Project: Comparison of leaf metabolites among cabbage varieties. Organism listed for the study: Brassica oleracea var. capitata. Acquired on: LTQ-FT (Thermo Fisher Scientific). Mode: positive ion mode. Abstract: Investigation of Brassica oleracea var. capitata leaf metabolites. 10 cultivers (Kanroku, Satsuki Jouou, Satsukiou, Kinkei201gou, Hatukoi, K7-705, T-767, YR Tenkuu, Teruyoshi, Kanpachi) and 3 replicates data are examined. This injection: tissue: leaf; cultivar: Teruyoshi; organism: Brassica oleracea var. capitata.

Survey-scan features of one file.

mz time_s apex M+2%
381.035 524 1.5e4 -
329.006 524 1.1e4 -
810.954 524 5.6e3 -
437.960 524 4.6e3 -
308.091 525 2.7e4 -
402.087 525 2.0e4 -
223.537 525 8.7e3 -
438.980 527 2.9e4 -
906.428 527 1.5e4 -
391.284 529 1.2e4 -
198.185 534 1.1e4 -
610.295 534 8.4e3 -
281.008 534 7.3e3 -
380.022 536 1.3e4 -
223.535 536 9.1e3 -
380.037 536 8.6e3 -
308.084 536 4.2e3 -
224.185 537 1.3e4 -
195.087 537 1.2e4 -
540.604 539 1.2e4 -
907.431 539 5.7e3 -
376.024 539 5.0e3 -
438.969 541 3.3e3 -
301.212 543 6.9e3 -
397.055 543 5.7e3 -
437.972 545 1.9e4 -
224.185 545 1.2e4 -
171.113 545 8.4e3 -
810.452 545 5.7e3 -
469.353 547 1.6e4 -
551.852 547 1.4e4 -
195.087 547 1.3e4 -
811.877 547 6.4e3 -
402.087 549 7.6e3 -
378.017 553 4.3e3 -
329.006 555 8.6e3 -
540.957 555 5.5e3 -
811.918 557 2.3e4 -
324.207 557 1.1e4 -
267.236 557 6.5e3 -
1104.702 557 5.8e3 -
469.353 558 2.0e4 -
541.280 558 1.2e4 -
437.972 558 1.0e4 -
1121.731 558 5.3e3 -
540.946 561 2.6e4 -
382.029 561 1.3e4 -
309.997 561 7.0e3 -
249.206 563 2.0e4 -
381.035 563 1.6e4 -
224.185 563 1.3e4 -
540.592 563 3.5e3 -
811.902 565 1.2e4 -
1119.648 565 7.2e3 -
1101.734 567 5.7e3 -
1102.625 567 4.8e3 -
469.353 569 2.6e4 -
294.263 571 1.1e4 -
610.210 573 1.3e4 -
198.185 573 9.4e3 -
391.284 576 1.1e4 -
223.534 576 6.2e3 -
610.305 576 4.3e3 -
249.206 578 1.8e4 -
470.356 578 1.5e4 -
324.207 578 9.0e3 -
811.878 578 4.3e3 -
811.440 580 5.5e3 -
614.205 582 4.2e3 -
610.273 584 1.4e4 -
382.029 584 1.4e4 -
1147.755 584 1.0e4 -
224.185 584 9.2e3 -
753.065 584 8.2e3 -
811.401 586 1.1e4 -
294.264 586 9.1e3 -
198.185 593 8.4e3 -
1146.753 595 1.4e4 -
223.536 595 6.8e3 -
612.208 599 1.7e4 -
171.076 601 1.9e4 -
382.028 601 1.1e4 -
610.295 603 1.0e4 -
198.185 603 9.0e3 -
1124.678 605 8.9e3 -
810.954 605 5.6e3 -
259.092 607 1.7e4 -
224.185 607 1.4e4 -
1119.644 607 5.5e3 -
171.076 609 2.7e4 -
391.284 609 1.2e4 -
380.037 609 1.1e4 -
812.417 609 6.3e3 -
339.103 611 1.4e4 -
538.061 611 1.1e4 -
568.022 611 1.1e4 -
322.077 613 2.7e4 -
171.076 613 2.4e4 -
210.062 613 1.9e4 -
381.035 613 1.9e4 -
